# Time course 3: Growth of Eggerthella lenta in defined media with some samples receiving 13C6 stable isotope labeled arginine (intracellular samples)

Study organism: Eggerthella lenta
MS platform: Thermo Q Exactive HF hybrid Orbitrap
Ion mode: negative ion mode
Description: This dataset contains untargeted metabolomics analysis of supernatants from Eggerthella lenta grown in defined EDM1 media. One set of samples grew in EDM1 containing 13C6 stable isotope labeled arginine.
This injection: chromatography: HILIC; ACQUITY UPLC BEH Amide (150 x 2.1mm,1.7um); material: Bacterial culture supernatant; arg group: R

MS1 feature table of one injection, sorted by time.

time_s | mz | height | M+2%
637 | 118.051 | 1.2e5 | -
638 | 372.902 | 1.8e4 | -
640 | 173.926 | 2.0e5 | -
640 | 175.960 | 5.1e4 | -
640 | 96.952 | 2.0e4 | -
641 | 111.020 | 1.2e5 | -
641 | 163.897 | 2.5e4 | -
641 | 174.914 | 1.8e4 | -
642 | 130.051 | 1.3e5 | -
642 | 129.056 | 8.8e4 | -
642 | 320.887 | 3.6e4 | -
643 | 246.887 | 1.3e4 | -
644 | 91.020 | 4.7e4 | -
644 | 61.997 | 2.5e4 | -
644 | 175.000 | 2.0e4 | -
644 | 192.900 | 1.7e4 | -
646 | 174.926 | 2.4e4 | -
647 | 326.853 | 2.2e4 | -
648 | 174.914 | 1.6e4 | -
648 | 116.996 | 1.3e4 | -
649 | 130.051 | 1.4e5 | -
649 | 111.020 | 1.3e5 | -
649 | 102.020 | 1.0e5 | -
649 | 129.976 | 5.6e4 | -
649 | 91.019 | 4.3e4 | -
649 | 388.874 | 1.9e4 | -
649 | 174.997 | 1.3e4 | -
649 | 212.129 | 1.3e4 | -
650 | 96.961 | 6.4e4 | -
652 | 202.929 | 3.9e4 | -
652 | 394.840 | 1.5e4 | -
654 | 90.988 | 4.8e4 | -
654 | 212.018 | 1.4e4 | -
654 | 116.996 | 1.3e4 | -
655 | 227.895 | 1.7e4 | -
656 | 111.020 | 1.1e5 | -
657 | 118.051 | 1.1e5 | -
658 | 285.909 | 3.1e4 | -
658 | 171.932 | 1.3e4 | -
658 | 239.903 | 2.1e4 | -
661 | 130.051 | 1.4e5 | -
661 | 348.860 | 1.3e4 | -
662 | 91.007 | 1.7e4 | -
663 | 90.988 | 4.6e4 | -
666 | 61.997 | 2.8e4 | -
666 | 117.043 | 1.3e4 | -
667 | 130.051 | 1.4e5 | -
667 | 111.020 | 1.3e5 | -
667 | 118.051 | 1.3e5 | -
667 | 102.020 | 1.1e5 | -
669 | 146.969 | 1.7e4 | -
670 | 96.953 | 1.7e4 | -
670 | 61.980 | 2.6e4 | -
674 | 111.020 | 1.4e5 | -
674 | 129.056 | 1.1e5 | -
674 | 61.979 | 2.5e4 | -
674 | 212.020 | 1.3e4 | -
677 | 118.051 | 1.2e5 | -
679 | 90.988 | 4.7e4 | -
679 | 146.933 | 1.3e4 | -
679 | 146.962 | 1.3e4 | -
681 | 130.051 | 1.5e5 | -
681 | 96.987 | 1.7e4 | -
681 | 117.042 | 1.5e4 | -
688 | 129.056 | 1.1e5 | -
688 | 102.020 | 1.1e5 | -
688 | 91.019 | 4.6e4 | -
688 | 146.969 | 1.5e4 | -
688 | 91.001 | 1.5e4 | -
688 | 146.972 | 1.2e4 | -
693 | 61.980 | 2.7e4 | -
694 | 91.020 | 3.4e4 | -
695 | 90.988 | 4.2e4 | -
697 | 117.042 | 1.3e4 | -
700 | 90.987 | 4.7e4 | -
702 | 111.020 | 1.4e5 | -
702 | 152.979 | 3.7e4 | -
702 | 179.981 | 1.4e4 | -
703 | 118.051 | 1.1e5 | -
703 | 130.051 | 1.4e5 | -
706 | 207.976 | 2.0e4 | -
706 | 91.000 | 1.7e4 | -
706 | 147.000 | 1.4e4 | -
709 | 146.998 | 1.8e4 | -
719 | 91.008 | 1.5e4 | -
